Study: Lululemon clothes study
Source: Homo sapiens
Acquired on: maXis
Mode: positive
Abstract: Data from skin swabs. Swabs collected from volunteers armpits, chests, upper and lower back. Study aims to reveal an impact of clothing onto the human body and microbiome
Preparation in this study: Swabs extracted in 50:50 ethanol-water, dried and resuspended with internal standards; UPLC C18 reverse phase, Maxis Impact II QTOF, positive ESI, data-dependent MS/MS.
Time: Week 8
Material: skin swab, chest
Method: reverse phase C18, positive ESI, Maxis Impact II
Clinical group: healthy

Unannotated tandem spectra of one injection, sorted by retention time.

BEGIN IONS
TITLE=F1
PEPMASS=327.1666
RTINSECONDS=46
121.100 25
156.075 46
157.082 29
173.100 28
182.091 32
227.073 24
296.201 28
302.021 24
325.152 27
327.166 100
END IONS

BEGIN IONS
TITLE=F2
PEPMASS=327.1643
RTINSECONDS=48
110.071 38
110.086 30
144.110 29
156.075 27
157.079 28
159.077 27
175.092 27
196.939 27
310.133 44
327.169 100
END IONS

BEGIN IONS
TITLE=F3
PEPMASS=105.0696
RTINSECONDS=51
103.434 13
105.070 100
END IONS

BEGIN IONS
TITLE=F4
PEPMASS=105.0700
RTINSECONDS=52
104.928 10
105.013 9
105.069 100
105.226 9
END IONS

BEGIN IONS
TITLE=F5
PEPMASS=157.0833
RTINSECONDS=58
156.076 61
156.271 26
157.083 100
157.319 13
157.491 13
END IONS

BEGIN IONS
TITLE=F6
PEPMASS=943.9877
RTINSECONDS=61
168.059 32
245.180 23
473.142 21
577.573 26
649.903 26
738.669 19
750.101 19
828.008 19
846.580 24
943.994 100
END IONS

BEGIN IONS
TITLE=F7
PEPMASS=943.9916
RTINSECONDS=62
224.058 24
289.080 21
374.901 20
583.879 14
599.224 16
624.244 18
655.352 14
672.532 14
720.505 20
943.994 100
END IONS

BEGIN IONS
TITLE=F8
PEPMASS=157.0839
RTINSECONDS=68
123.076 22
157.083 100
END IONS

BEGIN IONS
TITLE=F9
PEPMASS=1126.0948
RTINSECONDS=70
188.071 49
205.098 100
206.100 17
209.079 7
357.174 7
677.980 9
773.195 8
790.004 13
922.010 33
923.017 8
END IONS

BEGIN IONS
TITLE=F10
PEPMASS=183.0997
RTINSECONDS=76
84.957 20
96.087 19
102.977 23
118.943 21
131.978 18
141.999 20
155.071 18
159.970 37
177.981 51
183.099 100
END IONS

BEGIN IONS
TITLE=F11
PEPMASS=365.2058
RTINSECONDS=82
117.084 22
136.068 14
149.021 17
159.067 17
183.097 16
188.069 99
205.097 100
206.107 17
229.106 18
322.145 15
END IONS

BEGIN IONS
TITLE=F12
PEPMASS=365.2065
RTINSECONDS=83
75.044 35
136.073 30
146.060 37
165.062 24
188.069 76
205.095 100
207.108 30
248.044 24
251.098 39
252.110 52
END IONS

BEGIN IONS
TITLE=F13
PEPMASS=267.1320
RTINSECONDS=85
110.071 16
120.077 19
136.080 16
156.889 18
211.001 15
221.123 16
249.071 14
251.099 15
258.003 18
267.131 100
END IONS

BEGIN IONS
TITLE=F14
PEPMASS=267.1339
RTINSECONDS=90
168.046 62
182.077 100
183.094 54
224.100 95
229.121 49
231.158 82
248.033 69
251.106 44
257.032 41
END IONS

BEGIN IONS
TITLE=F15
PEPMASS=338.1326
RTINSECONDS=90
129.075 83
147.076 76
156.080 71
166.085 100
168.098 66
181.086 68
212.058 83
223.102 66
276.165 73
289.812 90
END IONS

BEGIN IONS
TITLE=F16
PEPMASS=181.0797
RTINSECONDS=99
124.048 45
131.117 26
133.031 23
136.078 18
137.034 18
148.977 18
159.932 23
165.057 22
170.966 16
181.077 100
END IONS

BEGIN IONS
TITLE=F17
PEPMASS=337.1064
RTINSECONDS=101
102.095 27
129.103 26
181.085 39
200.138 27
216.105 28
229.106 28
293.165 28
306.126 37
317.136 30
337.107 100
END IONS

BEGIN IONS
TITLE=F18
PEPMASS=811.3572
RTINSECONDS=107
287.694 19
375.896 13
381.022 13
413.204 13
490.251 13
508.255 13
536.249 13
637.298 14
665.284 24
811.361 100
END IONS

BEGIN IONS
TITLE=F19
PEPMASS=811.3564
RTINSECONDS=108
110.075 20
267.111 32
377.160 18
508.248 19
509.255 18
615.064 17
665.294 18
713.020 17
795.359 18
811.358 100
END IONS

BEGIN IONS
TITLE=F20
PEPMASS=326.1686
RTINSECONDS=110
85.067 19
95.059 18
141.094 26
166.086 27
209.087 19
213.118 19
229.046 24
240.201 20
277.746 19
326.172 100
END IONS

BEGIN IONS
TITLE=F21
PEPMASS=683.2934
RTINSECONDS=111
110.075 27
285.124 40
298.138 34
312.155 27
326.136 23
458.192 29
503.191 23
510.256 25
630.299 25
683.298 100
END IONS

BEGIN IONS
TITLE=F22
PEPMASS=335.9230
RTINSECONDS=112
110.071 71
129.102 100
209.036 35
225.101 35
237.136 36
243.139 44
252.128 35
253.095 48
282.834 36
331.677 39
END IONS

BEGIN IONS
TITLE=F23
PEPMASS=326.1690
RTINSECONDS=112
86.095 27
114.095 27
140.067 29
178.960 27
199.144 27
208.049 27
264.007 31
283.216 28
304.153 29
326.171 100
END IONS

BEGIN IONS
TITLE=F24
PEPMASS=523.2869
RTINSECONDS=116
129.105 23
155.079 29
226.114 25
226.154 94
324.118 23
501.491 24
514.738 26
521.210 23
521.583 24
523.291 100
END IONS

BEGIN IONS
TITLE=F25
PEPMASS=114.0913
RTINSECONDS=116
87.046 10
114.091 100
END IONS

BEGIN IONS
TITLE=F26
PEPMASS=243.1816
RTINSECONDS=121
86.098 45
102.093 45
103.096 29
123.117 50
130.059 26
138.050 26
147.113 28
177.967 29
201.123 41
243.182 100
END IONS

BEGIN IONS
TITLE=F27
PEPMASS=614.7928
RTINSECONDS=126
239.154 10
240.166 10
270.107 8
302.101 10
357.207 12
369.178 11
381.188 8
383.174 9
606.296 12
614.796 100
END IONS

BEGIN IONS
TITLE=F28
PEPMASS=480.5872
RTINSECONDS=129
102.053 12
110.070 18
129.103 32
169.093 11
187.106 12
290.161 10
334.153 10
474.921 18
478.724 10
480.587 100
END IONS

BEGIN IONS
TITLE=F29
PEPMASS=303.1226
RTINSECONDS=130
86.095 18
115.053 11
129.103 11
137.059 100
138.065 15
191.030 10
202.015 12
255.072 10
287.099 10
299.207 11
END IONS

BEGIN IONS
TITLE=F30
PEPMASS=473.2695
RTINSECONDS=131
211.113 24
246.149 37
345.179 28
466.842 29
467.066 30
467.212 30
470.433 25
470.859 45
471.253 24
473.273 100
END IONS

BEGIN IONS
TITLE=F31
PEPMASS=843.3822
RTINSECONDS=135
186.088 34
243.110 33
268.170 16
357.213 33
383.141 15
472.236 25
487.168 17
497.702 16
728.341 15
843.376 100
END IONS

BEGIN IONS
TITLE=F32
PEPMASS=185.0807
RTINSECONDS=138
84.082 28
98.069 28
125.032 26
125.101 28
129.104 29
132.971 33
151.084 25
153.054 41
169.044 27
185.079 100
END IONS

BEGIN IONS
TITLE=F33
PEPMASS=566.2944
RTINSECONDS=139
192.059 9
201.122 9
321.158 21
326.187 15
403.227 11
404.240 13
446.270 10
483.157 10
536.270 14
566.292 100
END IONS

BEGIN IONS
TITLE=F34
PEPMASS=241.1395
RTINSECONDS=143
83.048 25
83.083 25
127.114 29
132.103 70
144.100 38
150.087 23
197.128 80
205.121 23
211.174 23
241.143 100
END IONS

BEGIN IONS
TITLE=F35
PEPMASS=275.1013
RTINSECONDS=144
159.093 63
168.082 20
184.075 39
202.086 100
203.090 34
229.099 17
240.061 26
257.019 14
258.077 15
275.104 28
END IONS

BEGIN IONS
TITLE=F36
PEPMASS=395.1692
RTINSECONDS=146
164.033 16
209.079 82
221.075 16
229.129 17
237.124 24
254.151 17
278.181 17
336.083 18
393.207 100
393.253 32
END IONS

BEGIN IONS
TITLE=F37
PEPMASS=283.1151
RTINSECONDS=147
99.083 3
119.082 3
125.095 3
130.057 3
134.048 3
163.149 3
194.098 3
197.101 3
208.098 3
283.115 100
END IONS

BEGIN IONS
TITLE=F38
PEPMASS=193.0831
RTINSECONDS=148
120.082 44
127.076 19
128.079 12
131.047 13
134.062 23
137.104 19
146.091 13
174.975 13
176.999 15
193.085 100
END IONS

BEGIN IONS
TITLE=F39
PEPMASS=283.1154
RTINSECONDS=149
172.056 21
179.069 15
209.113 15
239.140 19
265.142 38
272.093 19
276.135 17
279.051 16
281.119 18
283.117 100
END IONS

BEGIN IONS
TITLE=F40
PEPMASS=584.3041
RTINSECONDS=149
142.962 38
143.115 54
172.116 100
200.143 49
206.146 46
209.127 38
283.158 49
286.147 47
321.702 42
576.783 48
END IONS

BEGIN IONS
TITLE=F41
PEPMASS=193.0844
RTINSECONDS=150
120.079 16
157.953 14
159.102 17
174.091 22
176.962 17
183.024 14
193.085 100
END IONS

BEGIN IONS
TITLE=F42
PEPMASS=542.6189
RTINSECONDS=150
114.095 16
129.102 25
159.113 21
187.110 17
203.067 15
221.078 13
253.091 27
283.149 31
426.223 16
542.625 100
END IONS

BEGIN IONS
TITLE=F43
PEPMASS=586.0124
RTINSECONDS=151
189.111 69
245.131 72
247.126 80
299.212 85
336.857 69
404.194 58
411.194 57
518.294 57
580.352 68
586.013 100
END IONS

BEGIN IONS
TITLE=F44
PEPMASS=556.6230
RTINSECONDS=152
129.101 41
143.118 49
186.126 47
253.090 64
265.142 38
283.133 68
458.225 53
525.606 37
551.311 41
556.627 100
END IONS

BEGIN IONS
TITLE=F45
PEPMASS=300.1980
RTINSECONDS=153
102.091 65
123.116 100
124.083 16
159.066 25
161.062 16
162.075 16
193.139 53
202.108 86
216.124 37
300.200 94
END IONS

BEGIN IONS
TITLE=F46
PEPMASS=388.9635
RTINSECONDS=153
129.101 100
186.123 60
187.110 78
240.058 47
253.090 75
280.135 65
298.140 60
325.183 47
333.175 88
384.459 86
END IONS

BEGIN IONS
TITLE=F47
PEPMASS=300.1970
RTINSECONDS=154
102.092 70
123.114 51
161.092 32
191.110 35
193.131 34
202.106 56
207.139 35
245.121 38
278.087 39
300.200 100
END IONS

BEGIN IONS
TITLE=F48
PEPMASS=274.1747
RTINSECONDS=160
86.097 50
160.133 100
183.117 21
200.142 37
201.126 30
217.156 29
228.136 31
249.074 25
249.106 18
274.178 23
END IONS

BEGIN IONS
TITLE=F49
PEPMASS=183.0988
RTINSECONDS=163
99.083 15
115.025 20
141.961 10
156.142 15
183.100 100
END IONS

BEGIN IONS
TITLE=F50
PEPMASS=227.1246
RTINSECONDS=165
107.085 22
109.068 19
123.081 21
127.074 29
138.101 18
155.041 23
159.074 19
194.070 20
209.152 29
227.126 100
END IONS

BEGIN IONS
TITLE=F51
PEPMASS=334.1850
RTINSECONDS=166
111.086 7
113.058 13
125.131 7
140.071 6
146.118 7
156.140 8
166.090 8
282.171 7
315.162 6
334.186 100
END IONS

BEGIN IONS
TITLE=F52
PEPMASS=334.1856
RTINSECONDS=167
113.061 26
137.062 13
142.127 14
146.118 12
211.174 17
214.087 13
225.132 13
226.164 16
247.087 14
334.188 100
END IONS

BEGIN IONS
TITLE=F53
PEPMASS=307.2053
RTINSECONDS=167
120.085 56
123.114 49
128.104 49
143.076 61
173.099 49
188.067 100
193.140 67
202.103 59
203.115 57
303.095 54
END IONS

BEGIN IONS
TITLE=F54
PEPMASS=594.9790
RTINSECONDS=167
111.074 78
130.100 73
253.088 100
327.172 69
435.756 73
439.238 73
515.319 71
527.621 69
561.868 93
594.983 96
END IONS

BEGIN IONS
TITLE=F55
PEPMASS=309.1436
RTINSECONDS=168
99.081 7
102.087 7
120.078 7
162.004 7
170.061 7
192.097 7
202.109 7
275.153 7
291.130 9
309.145 100
END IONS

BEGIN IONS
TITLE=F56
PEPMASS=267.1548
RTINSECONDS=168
86.092 11
114.089 13
123.092 13
141.090 19
167.072 13
188.034 12
191.210 12
249.114 12
251.169 16
267.156 100
END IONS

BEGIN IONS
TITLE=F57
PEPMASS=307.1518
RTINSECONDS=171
129.107 14
162.133 16
182.056 18
194.029 15
202.109 15
231.055 15
242.903 18
265.069 21
289.148 17
307.152 100
END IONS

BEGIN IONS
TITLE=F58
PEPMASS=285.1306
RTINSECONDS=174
109.026 15
123.114 16
129.094 16
163.126 12
169.088 12
208.144 13
257.121 12
267.122 13
273.204 16
285.130 100
END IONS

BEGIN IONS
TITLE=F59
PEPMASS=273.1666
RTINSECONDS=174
180.134 15
186.048 13
191.110 12
215.126 12
229.199 18
237.108 13
256.190 14
257.246 15
267.067 12
273.165 100
END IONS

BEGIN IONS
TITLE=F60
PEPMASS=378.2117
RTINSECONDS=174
99.024 13
125.099 13
132.104 13
179.069 14
181.049 16
217.135 18
249.136 16
263.146 22
317.129 13
378.212 100
END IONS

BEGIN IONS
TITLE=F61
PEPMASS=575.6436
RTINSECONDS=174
159.116 31
199.110 22
218.100 19
317.067 20
385.157 25
426.720 25
440.659 24
490.949 21
558.037 20
575.643 100
END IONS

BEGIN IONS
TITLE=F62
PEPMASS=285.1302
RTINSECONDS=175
101.063 16
107.047 13
157.074 12
167.100 12
193.081 11
208.092 13
229.073 18
259.153 17
275.073 12
285.131 100
END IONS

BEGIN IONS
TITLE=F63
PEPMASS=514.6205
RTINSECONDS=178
88.037 10
132.104 18
143.117 44
171.113 38
186.124 13
228.136 10
247.131 21
248.135 12
267.156 100
268.162 54
END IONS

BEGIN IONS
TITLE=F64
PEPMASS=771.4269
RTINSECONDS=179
163.078 24
290.039 16
421.242 15
451.214 18
505.260 17
527.252 28
605.268 16
709.603 15
714.902 29
771.425 100
END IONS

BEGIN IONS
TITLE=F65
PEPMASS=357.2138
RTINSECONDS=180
123.115 40
199.113 38
202.108 64
209.049 36
216.124 64
227.177 70
228.136 40
250.152 81
317.069 49
357.217 100
END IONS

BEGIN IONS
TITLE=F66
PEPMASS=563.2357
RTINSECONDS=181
173.126 33
204.104 25
227.057 39
245.069 30
301.096 45
305.169 35
319.105 36
477.074 33
560.293 26
563.241 100
END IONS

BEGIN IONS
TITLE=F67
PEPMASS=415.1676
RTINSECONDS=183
136.075 6
242.169 6
253.140 8
318.133 6
355.138 100
356.109 8
356.139 20
357.138 11
413.251 6
415.171 8
END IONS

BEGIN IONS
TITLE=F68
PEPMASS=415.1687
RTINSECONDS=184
171.117 37
179.042 30
242.152 31
247.084 32
283.098 30
340.111 31
351.113 40
355.134 100
356.150 33
358.239 31
END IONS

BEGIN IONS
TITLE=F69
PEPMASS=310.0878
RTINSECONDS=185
107.083 76
113.057 74
125.086 72
195.080 78
220.070 72
242.078 70
242.161 70
268.184 68
293.192 70
308.147 100
END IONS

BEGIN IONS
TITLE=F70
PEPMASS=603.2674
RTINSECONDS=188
183.108 71
323.149 73
324.111 80
362.205 76
433.154 73
439.139 100
498.707 80
523.111 78
571.235 76
578.311 73
END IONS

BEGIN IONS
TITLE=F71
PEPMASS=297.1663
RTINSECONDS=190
107.050 18
185.083 19
185.104 18
235.080 20
245.108 21
253.161 19
279.011 18
282.247 19
290.155 18
297.167 100
END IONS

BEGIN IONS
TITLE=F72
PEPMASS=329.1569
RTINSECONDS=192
97.066 8
121.069 7
151.038 7
175.157 7
183.102 6
224.088 8
243.122 7
250.178 6
286.182 7
329.158 100
END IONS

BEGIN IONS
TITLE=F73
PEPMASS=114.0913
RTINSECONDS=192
113.662 15
114.092 100
114.114 12
END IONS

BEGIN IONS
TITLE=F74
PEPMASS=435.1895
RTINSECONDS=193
107.050 40
133.067 29
139.047 25
191.105 16
313.137 17
342.119 18
392.205 17
426.247 19
433.234 19
435.192 100
END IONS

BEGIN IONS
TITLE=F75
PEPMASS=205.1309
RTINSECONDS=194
121.853 2
178.098 12
178.117 21
179.072 8
184.073 7
187.131 10
191.141 12
196.137 11
205.131 100
END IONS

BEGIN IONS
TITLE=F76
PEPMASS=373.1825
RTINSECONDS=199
138.064 6
191.069 6
210.154 6
285.132 6
317.185 6
321.173 6
321.202 6
330.198 6
362.140 6
373.183 100
END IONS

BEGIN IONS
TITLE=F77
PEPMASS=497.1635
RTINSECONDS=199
151.041 100
152.039 26
185.083 40
185.126 22
211.064 20
216.076 20
279.135 24
295.076 25
313.091 49
327.086 23
END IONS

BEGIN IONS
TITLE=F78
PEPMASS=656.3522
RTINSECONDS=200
181.050 73
183.153 29
253.093 29
343.103 49
485.585 26
494.269 38
546.184 28
603.320 27
654.238 27
656.358 100
END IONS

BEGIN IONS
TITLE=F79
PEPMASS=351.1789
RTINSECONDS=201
101.061 17
105.070 16
113.058 22
137.057 17
181.052 17
183.097 16
206.037 16
209.084 17
341.118 28
351.177 100
END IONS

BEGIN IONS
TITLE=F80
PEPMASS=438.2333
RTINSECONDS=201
99.046 21
156.077 34
186.097 29
234.104 24
260.146 24
262.120 25
306.192 100
357.674 21
436.267 27
438.236 47
END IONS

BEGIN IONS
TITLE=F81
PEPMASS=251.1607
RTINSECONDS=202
83.063 15
123.081 18
143.110 14
164.112 13
191.108 13
196.941 15
216.937 13
220.084 12
235.170 12
251.164 100
END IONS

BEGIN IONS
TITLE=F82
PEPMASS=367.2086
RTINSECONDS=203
101.053 20
209.107 20
223.108 20
251.124 43
251.166 20
299.117 22
309.162 23
351.181 23
365.190 60
367.209 100
END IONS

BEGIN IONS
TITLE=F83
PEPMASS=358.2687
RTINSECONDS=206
109.105 36
123.107 40
137.094 32
160.134 100
174.104 32
210.122 30
259.204 33
305.175 30
327.154 32
358.272 44
END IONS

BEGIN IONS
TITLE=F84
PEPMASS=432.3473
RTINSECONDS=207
147.118 11
163.113 12
174.093 12
200.078 12
209.128 14
221.111 12
320.158 12
396.230 11
430.332 13
432.348 100
END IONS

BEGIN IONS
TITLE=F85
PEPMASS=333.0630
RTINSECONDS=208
107.041 26
109.083 24
137.059 79
137.090 24
167.069 100
184.109 23
218.098 25
251.121 24
283.118 31
286.179 29
END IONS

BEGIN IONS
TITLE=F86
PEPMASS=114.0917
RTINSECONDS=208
109.960 27
114.091 100
END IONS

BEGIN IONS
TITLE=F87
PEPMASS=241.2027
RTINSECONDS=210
81.071 11
81.118 10
95.085 16
123.118 15
160.048 10
191.080 13
195.090 11
231.109 16
234.122 10
241.204 100
END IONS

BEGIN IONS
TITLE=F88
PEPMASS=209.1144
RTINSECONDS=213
91.050 8
99.048 12
109.099 9
123.076 9
133.099 11
149.061 11
177.055 7
193.125 8
203.098 10
209.115 100
END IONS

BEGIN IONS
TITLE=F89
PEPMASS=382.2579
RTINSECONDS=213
99.044 12
167.070 14
199.144 12
202.086 13
251.127 17
260.154 12
290.207 21
291.203 25
308.217 13
382.257 100
END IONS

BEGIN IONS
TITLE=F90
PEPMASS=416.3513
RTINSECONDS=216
107.089 7
184.073 7
208.109 7
215.070 8
245.117 14
328.124 9
330.107 7
379.191 8
414.234 15
416.350 100
END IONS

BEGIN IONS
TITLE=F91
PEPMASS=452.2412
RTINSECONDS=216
151.084 97
221.054 94
223.132 89
261.115 86
281.188 100
293.137 86
301.190 86
306.143 89
350.110 94
397.233 86
END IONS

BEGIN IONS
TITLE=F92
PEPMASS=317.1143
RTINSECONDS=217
107.050 26
115.038 18
158.997 24
185.038 33
189.118 18
231.066 17
255.183 21
260.096 25
291.041 38
317.115 100
END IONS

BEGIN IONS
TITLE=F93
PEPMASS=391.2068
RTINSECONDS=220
119.106 27
127.112 20
185.083 16
233.124 18
245.139 22
258.135 39
319.072 16
339.201 18
389.243 23
391.210 100
END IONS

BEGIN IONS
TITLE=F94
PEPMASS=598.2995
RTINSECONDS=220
167.072 19
184.072 100
284.135 18
293.018 23
386.167 18
415.227 21
494.894 33
591.072 22
596.330 21
598.300 37
END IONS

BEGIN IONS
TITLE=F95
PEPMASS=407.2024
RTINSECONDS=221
111.047 34
137.053 39
239.124 35
239.156 33
251.126 51
325.105 42
373.186 81
377.118 34
405.227 34
407.203 100
END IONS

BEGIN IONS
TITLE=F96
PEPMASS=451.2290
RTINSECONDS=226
95.050 25
144.067 27
237.108 100
265.141 26
278.174 28
323.218 26
431.230 32
431.261 28
449.228 31
449.248 55
END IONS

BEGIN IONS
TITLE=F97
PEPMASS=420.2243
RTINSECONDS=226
93.068 46
148.118 46
288.180 100
297.212 48
298.143 57
330.106 58
358.187 45
401.164 58
401.219 45
420.225 75
END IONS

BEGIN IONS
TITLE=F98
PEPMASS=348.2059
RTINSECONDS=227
127.108 100
143.112 74
166.103 68
167.104 74
168.116 96
233.109 94
267.142 70
269.066 83
311.178 81
336.105 89
END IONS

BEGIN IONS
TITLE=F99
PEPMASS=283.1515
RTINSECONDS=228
85.033 27
193.101 32
205.149 23
212.078 23
231.094 24
239.029 21
249.150 23
260.103 38
271.118 35
283.151 100
END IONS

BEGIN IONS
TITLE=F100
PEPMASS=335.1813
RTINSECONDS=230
173.058 15
181.087 12
203.070 12
220.111 12
220.170 15
233.097 17
242.127 13
315.206 14
330.126 14
335.186 100
END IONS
